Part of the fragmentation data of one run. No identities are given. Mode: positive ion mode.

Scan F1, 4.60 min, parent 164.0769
strong (>30%): 105.030 164.077
medium (5-30%): 106.033

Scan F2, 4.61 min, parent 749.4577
strong (>30%): 749.448
medium (5-30%): 133.083 177.111 221.140 746.968 747.462
weak (<5%): 89.055 131.067 155.099 165.090 199.124 243.151 247.206 265.164 291.231 451.230 738.966 746.440

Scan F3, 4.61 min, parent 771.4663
strong (>30%): 771.460
medium (5-30%): 133.083 177.111 768.982 769.483
weak (<5%): 87.038 89.054 124.077 175.095 210.117 221.140 227.201 247.207 265.164 291.229 738.962 760.973 768.450

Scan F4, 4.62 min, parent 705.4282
strong (>30%): 365.136 705.422
medium (5-30%): 366.140 702.941
weak (<5%): 703.440

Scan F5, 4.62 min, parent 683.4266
strong (>30%): 89.055 133.083 177.110 221.139 243.151 247.205 291.232 680.404 680.930 681.434
medium (5-30%): 85.097 102.063 165.088 199.126 265.165 365.137 366.139 672.417

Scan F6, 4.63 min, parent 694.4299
strong (>30%): 89.055 133.083 144.074 166.090 177.110 188.102 210.116 232.129 247.206 254.141 276.154 289.189 291.229 311.202 333.216 355.226 691.404 691.891

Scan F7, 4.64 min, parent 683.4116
strong (>30%): 683.408
medium (5-30%): 133.083 680.928 681.429
weak (<5%): 89.055 165.090 166.089 177.109 221.137 232.128 247.205 276.159 291.232 365.136 366.139 451.227 672.426 680.399

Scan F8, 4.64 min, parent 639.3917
strong (>30%): 639.383
medium (5-30%): 133.082 636.905
weak (<5%): 87.039 89.055 155.096 165.090 166.088 177.111 199.124 221.138 243.150 247.204 265.164 291.233 628.392 636.373 637.406

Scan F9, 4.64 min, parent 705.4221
strong (>30%): 705.421
medium (5-30%): 133.083 365.137 702.942 703.446
weak (<5%): 89.055 165.091 177.111 188.103 210.116 221.139 247.204 265.167 291.233 366.140 694.434 694.933 702.405

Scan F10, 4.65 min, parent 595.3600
strong (>30%): 595.356
medium (5-30%): 133.083 177.110
weak (<5%): 85.096 87.040 89.054 155.097 165.088 166.089 175.094 199.125 221.138 247.205 291.232 584.365 592.344 592.880 593.376

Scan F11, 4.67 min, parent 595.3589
strong (>30%): 595.356
medium (5-30%): 133.084 177.112 593.379
weak (<5%): 85.097 87.041 89.056 121.061 124.077 155.097 199.123 221.136 227.199 247.205 291.229 584.364 584.872 592.871

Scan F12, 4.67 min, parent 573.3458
strong (>30%): 573.343
medium (5-30%): 89.056 133.083 177.112 570.861
weak (<5%): 85.096 121.063 155.099 165.090 221.135 227.127 232.130 243.152 247.205 291.235 570.330 570.671 571.357

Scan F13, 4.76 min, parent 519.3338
strong (>30%): 517.372 519.333

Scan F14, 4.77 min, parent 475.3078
strong (>30%): 473.345 475.307

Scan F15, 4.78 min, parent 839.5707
strong (>30%): 839.570
weak (<5%): 835.614 836.617 837.508 837.553

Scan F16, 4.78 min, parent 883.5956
strong (>30%): 883.595
weak (<5%): 879.641 880.639 881.533 881.579

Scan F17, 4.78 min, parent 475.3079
strong (>30%): 473.345 475.307

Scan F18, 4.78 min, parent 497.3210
strong (>30%): 497.320
medium (5-30%): 89.055 133.083 177.111
weak (<5%): 85.098 99.114 102.066 134.085 155.099 188.103 199.125 221.139 327.201 486.325 494.310 494.814 495.318 495.391

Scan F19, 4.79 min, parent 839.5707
strong (>30%): 839.570
weak (<5%): 835.612 836.618

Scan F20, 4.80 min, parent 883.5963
strong (>30%): 883.596
weak (<5%): 879.638 880.647 881.536 881.557

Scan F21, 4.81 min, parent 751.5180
strong (>30%): 751.518
weak (<5%): 748.565

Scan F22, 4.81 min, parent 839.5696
strong (>30%): 839.570
weak (<5%): 835.619 836.620

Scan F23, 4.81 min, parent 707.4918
strong (>30%): 707.491
weak (<5%): 705.474

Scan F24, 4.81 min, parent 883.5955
strong (>30%): 883.596
weak (<5%): 879.642 880.649 881.539

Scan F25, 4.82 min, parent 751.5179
strong (>30%): 751.518
weak (<5%): 747.568

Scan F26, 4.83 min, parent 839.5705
strong (>30%): 839.570
weak (<5%): 835.621 836.621 837.559

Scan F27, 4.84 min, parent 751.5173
strong (>30%): 751.517
weak (<5%): 747.562

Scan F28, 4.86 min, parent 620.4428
strong (>30%): 620.443
weak (<5%): 540.008

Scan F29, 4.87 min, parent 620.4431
strong (>30%): 620.443
weak (<5%): 540.007

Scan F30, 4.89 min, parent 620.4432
strong (>30%): 620.442
weak (<5%): 540.009

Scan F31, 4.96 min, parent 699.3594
strong (>30%): 699.358
medium (5-30%): 133.083
weak (<5%): 85.097 89.055 147.046 161.113 177.110 221.140 265.164 329.303 355.285 356.280 397.219 641.482 685.512 696.422 697.406 697.451

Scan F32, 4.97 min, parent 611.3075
strong (>30%): 611.308
weak (<5%): 89.054 133.085 177.111 315.282 411.229 411.363 415.251 429.375 430.372 553.422 597.460 608.345 609.384

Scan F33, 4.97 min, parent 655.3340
strong (>30%): 655.333
weak (<5%): 89.054 133.085 175.099 177.110 178.114 311.257 329.310 338.109 355.246 355.282 365.137 415.252 454.259 459.281 641.485 652.415 653.412

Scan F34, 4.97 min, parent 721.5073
strong (>30%): 721.507
weak (<5%): 700.537 704.457 718.545 719.449 719.552

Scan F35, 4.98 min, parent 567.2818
strong (>30%): 567.281
weak (<5%): 89.056 113.129 133.084 177.109 371.229 383.328 384.336 385.339 509.405 553.430 554.434 565.372

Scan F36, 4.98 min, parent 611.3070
strong (>30%): 611.307
weak (<5%): 89.054 127.146 133.084 147.047 177.109 191.073 281.246 285.275 311.256 327.202 371.230 411.355 415.248 553.435 597.458 608.375 609.374

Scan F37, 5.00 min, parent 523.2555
strong (>30%): 523.255
weak (<5%): 85.096 89.055 113.130 133.083 177.110 283.169 327.200 443.333 444.339 465.386 507.364 509.410 510.411 521.345

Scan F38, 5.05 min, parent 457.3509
strong (>30%): 457.350
medium (5-30%): 455.351
weak (<5%): 189.162 207.173 229.159 233.153 247.169 437.340 455.297

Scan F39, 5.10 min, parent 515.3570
strong (>30%): 515.356
medium (5-30%): 513.355
weak (<5%): 165.088 203.176 281.248 303.230 319.266 355.273 371.256 397.270 398.273 398.311 455.309 457.343 497.367 512.347 512.842 513.202

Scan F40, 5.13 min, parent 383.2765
strong (>30%): 324.327 383.278
medium (5-30%): 325.327 336.325 381.383

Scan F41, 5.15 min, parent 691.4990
strong (>30%): 691.495
weak (<5%): 154.086 263.246 284.331 337.115 365.151 474.313 476.346 493.317 510.423 513.221 556.635 589.424 688.424 688.482 688.539 689.464 689.935

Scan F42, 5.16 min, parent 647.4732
strong (>30%): 647.470
medium (5-30%): 337.102 645.456
weak (<5%): 117.086 163.072 251.129 273.178 281.265 335.200 337.148 338.110 410.168 443.042 443.265 497.327 644.419 644.471 644.858

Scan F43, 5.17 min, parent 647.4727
strong (>30%): 647.470
medium (5-30%): 337.106 645.439
weak (<5%): 133.082 247.827 281.250 290.185 338.108 355.234 395.359 403.259 440.355 472.694 626.550 631.405 644.365 644.438 645.509

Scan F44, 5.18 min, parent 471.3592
strong (>30%): 453.336 471.363
medium (5-30%): 425.343 454.341
weak (<5%): 97.098 147.113 177.112 189.107 203.140 245.224 367.302 383.329 384.338 426.342 435.321 453.263 455.351 469.334

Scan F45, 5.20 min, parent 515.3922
strong (>30%): 515.392
medium (5-30%): 513.356
weak (<5%): 85.023 97.096 163.074 185.126 207.061 227.011 281.246 397.274 398.271 399.290 412.297 439.286 457.320 481.381 512.462 512.879

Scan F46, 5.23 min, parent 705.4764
strong (>30%): 705.476
weak (<5%): 199.096 221.144 239.203 337.107 338.110 349.285 365.131 417.287 465.298 526.410 687.461 701.462 701.540 701.940 702.455 703.414 703.453

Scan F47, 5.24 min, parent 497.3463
strong (>30%): 497.349
medium (5-30%): 385.144 495.256 495.340
weak (<5%): 101.057 123.077 151.111 365.169 365.199 380.288 393.185 441.207 458.345 477.340 479.342 494.347 494.398 494.573

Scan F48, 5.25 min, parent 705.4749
strong (>30%): 705.475
weak (<5%): 149.100 175.100 188.105 254.143 284.331 309.275 365.136 365.181 366.132 393.220 401.212 701.486 702.416 702.489 703.441 703.480 703.757

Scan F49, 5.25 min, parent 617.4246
strong (>30%): 617.425
medium (5-30%): 540.007
weak (<5%): 241.941 246.922 248.989 288.944 290.931 331.949 371.970 393.965 413.981 415.977 475.998 477.993 558.015 614.443 615.352 615.439

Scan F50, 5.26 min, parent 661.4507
strong (>30%): 661.449
weak (<5%): 177.117 267.190 284.272 309.287 312.206 337.110 358.300 405.179 411.359 643.482 657.914 658.355 658.456 658.909 659.297 659.336 659.465

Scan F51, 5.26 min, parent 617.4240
strong (>30%): 617.423
medium (5-30%): 540.003
weak (<5%): 245.940 288.992 290.925 331.962 391.969 393.968 413.974 415.970 455.985 475.987 477.986 558.013 614.394 614.421 615.405 615.450

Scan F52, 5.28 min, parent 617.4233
strong (>30%): 617.423
medium (5-30%): 540.004 614.430
weak (<5%): 133.083 243.943 247.925 269.933 290.925 393.977 416.952 475.989 477.989 558.017 613.875 614.385 615.293 615.399 615.439

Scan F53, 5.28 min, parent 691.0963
strong (>30%): 687.464 688.467 691.092
medium (5-30%): 133.081 210.116 689.108 689.443
weak (<5%): 85.094 89.054 166.087 177.113 188.101 232.130 254.143 337.083 338.100 688.742 689.366

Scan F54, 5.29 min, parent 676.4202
strong (>30%): 676.419
medium (5-30%): 337.101 365.137 674.436 674.772
weak (<5%): 89.055 166.089 177.108 188.102 210.115 235.792 366.137 661.417 668.755 672.786 673.433 673.483 674.510

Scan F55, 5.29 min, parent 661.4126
strong (>30%): 661.410
medium (5-30%): 658.452 659.430 659.754
weak (<5%): 89.055 133.081 144.073 166.089 177.111 188.101 210.115 232.131 285.824 309.285 333.192 377.212 654.414 658.396

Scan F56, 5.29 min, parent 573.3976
strong (>30%): 573.398
medium (5-30%): 117.087 571.422
weak (<5%): 115.075 145.087 175.133 186.125 187.129 206.138 233.171 234.998 273.192 383.324 393.325 563.375 570.395 570.450 570.863

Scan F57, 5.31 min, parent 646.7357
strong (>30%): 643.437 646.733
medium (5-30%): 644.440 645.077
weak (<5%): 133.083 177.111 188.105 210.115 232.130 337.102 377.209 639.405 639.742

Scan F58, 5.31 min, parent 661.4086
strong (>30%): 659.435 661.408
medium (5-30%): 133.086 155.094 166.097 177.112 254.147 294.836 421.249 657.480 658.455 659.278 659.366 659.753
weak (<5%): 309.271 640.418 648.256 655.068

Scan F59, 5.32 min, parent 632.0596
strong (>30%): 632.060
medium (5-30%): 630.410
weak (<5%): 89.055 133.082 166.090 175.093 210.113 221.133 232.126 254.139 322.243 344.256 353.194 366.270 624.741 625.055 629.409 630.483

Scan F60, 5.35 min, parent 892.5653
strong (>30%): 892.565
medium (5-30%): 890.088 890.594
weak (<5%): 133.084 166.090 177.107 232.129 254.138 283.263 369.387 848.539 849.034 849.546 859.546 870.562 888.632 889.533 889.570

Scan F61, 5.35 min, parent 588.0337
strong (>30%): 588.033
medium (5-30%): 133.084
weak (<5%): 89.055 117.089 144.073 155.096 166.087 177.109 188.102 210.115 232.128 254.147 411.369 581.043 585.396 585.431 586.041 586.382

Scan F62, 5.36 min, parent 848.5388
strong (>30%): 848.538
medium (5-30%): 846.060 846.565
weak (<5%): 89.056 133.084 166.089 177.112 188.103 221.138 816.037 816.540 837.552 845.539

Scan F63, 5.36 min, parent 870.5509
strong (>30%): 870.551
medium (5-30%): 826.522 868.074 868.578
weak (<5%): 89.054 144.074 175.100 177.111 283.260 457.368 804.506 827.030 827.536 837.544 848.542 859.559 866.583 867.581

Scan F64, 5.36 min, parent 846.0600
strong (>30%): 846.060
medium (5-30%): 133.084 144.072 166.090 173.154 177.109 210.111 221.142 283.265 322.749 804.518 805.010 815.542 816.048 817.045 837.548 843.579 844.086

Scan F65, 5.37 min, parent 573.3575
strong (>30%): 573.358
medium (5-30%): 133.083 571.383
weak (<5%): 89.057 124.078 144.076 155.098 166.087 177.112 188.101 210.112 221.138 232.127 254.140 295.163 323.845 413.383 571.688

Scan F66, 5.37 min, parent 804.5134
strong (>30%): 804.512
medium (5-30%): 802.034 802.537
weak (<5%): 89.054 133.084 166.089 177.111 793.521 794.022

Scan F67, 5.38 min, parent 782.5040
strong (>30%): 782.500
medium (5-30%): 780.024 780.523
weak (<5%): 89.054 117.089 133.083 144.075 166.089 177.110 188.101 210.115 221.139 265.164 283.263 377.216 771.509 772.010

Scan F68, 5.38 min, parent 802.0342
strong (>30%): 802.034
medium (5-30%): 89.055 133.083 177.111 210.115 254.143 283.264 313.308 771.504 794.025 799.551 800.053
weak (<5%): 144.074 166.090 188.101 772.011 772.516 794.526

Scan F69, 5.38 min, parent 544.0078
strong (>30%): 544.006
weak (<5%): 89.053 102.065 133.083 144.076 166.090 177.111 188.103 210.115 221.134 232.129 300.224 421.240 528.423 541.344 541.409 541.994 542.344

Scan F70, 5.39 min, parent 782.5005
strong (>30%): 782.500
medium (5-30%): 780.023 780.525
weak (<5%): 89.055 133.083 166.087 177.111 188.102 221.137 749.491 771.514 772.011

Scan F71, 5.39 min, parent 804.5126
strong (>30%): 804.513
medium (5-30%): 802.033 802.538
weak (<5%): 89.054 117.093 133.082 166.087 177.111 188.104 283.264 760.489 760.986 771.502 772.016 772.510 773.028 801.479 801.542

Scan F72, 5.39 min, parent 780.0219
strong (>30%): 780.021
medium (5-30%): 89.055 133.084 144.073 166.088 177.111 210.113 221.142 276.159 313.311 357.334 377.218 749.499 749.991 750.497 771.512 772.513 777.526

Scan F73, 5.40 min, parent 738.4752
strong (>30%): 738.474
medium (5-30%): 735.996 736.497
weak (<5%): 89.054 133.083 144.075 166.088 177.111 188.101 221.137 243.150 265.165 727.481 727.981 728.482

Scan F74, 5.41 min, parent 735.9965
strong (>30%): 133.083 735.997
medium (5-30%): 87.039 89.055 144.075 166.088 177.110 188.103 210.116 221.139 232.127 243.150 313.306 377.213 727.484 727.982 728.487 733.516

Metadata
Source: Homo sapiens
Mass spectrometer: maXis
Sample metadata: clinical group: healthy; material: skin
Title: DrugMetabolism
